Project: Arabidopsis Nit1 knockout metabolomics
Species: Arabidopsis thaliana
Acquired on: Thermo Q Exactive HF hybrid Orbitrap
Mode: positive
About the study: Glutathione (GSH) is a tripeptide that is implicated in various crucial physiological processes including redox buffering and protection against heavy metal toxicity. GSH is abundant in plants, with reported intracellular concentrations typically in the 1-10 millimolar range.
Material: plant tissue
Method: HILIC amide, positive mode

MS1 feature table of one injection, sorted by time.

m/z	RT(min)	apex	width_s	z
105.416	5.01	1.2e6	2	-
478.124	5.01	1.2e6	2	-
282.155	5.01	9.7e5	6	-
118.065	5.02	2.5e6	25	-
108.132	5.02	2.3e6	4	-
138.128	5.02	2.1e6	3	-
416.433	5.02	2.0e6	4	-
297.155	5.02	1.8e6	6	-
102.821	5.02	1.4e6	5	-
105.417	5.02	1.4e6	5	-
218.104	5.02	1.2e6	3	-
343.176	5.02	1.0e6	6	-
308.132	5.02	9.7e5	7	-
474.234	5.04	4.1e6	4	1
377.161	5.04	3.9e6	2	-
393.135	5.04	3.0e6	4	1
399.216	5.04	2.8e6	5	1
570.219	5.04	2.7e6	5	-
400.237	5.04	1.7e6	6	1
104.089	5.04	1.3e6	2	-
355.118	5.04	1.3e6	3	1
103.815	5.04	1.1e6	3	-
526.192	5.04	9.2e5	3	-
104.400	5.04	8.1e5	5	-
112.076	5.04	4.2e6	2	-
373.129	5.04	4.2e6	3	1
495.163	5.04	2.6e6	3	-
600.229	5.04	1.6e6	5	-
479.189	5.04	1.3e6	2	-
106.050	5.04	9.2e5	40	-
300.145	5.04	8.7e5	5	-
70.065	5.05	4.8e6	3	-
102.128	5.07	6.1e6	2	-
85.076	5.07	9.6e5	7	-
83.060	5.07	1.1e6	49	-
364.172	5.08	6.8e6	5	1
130.065	5.08	3.6e6	2	-
661.243	5.08	3.3e6	3	1
72.081	5.08	1.2e6	7	-
479.167	5.08	8.4e5	6	-
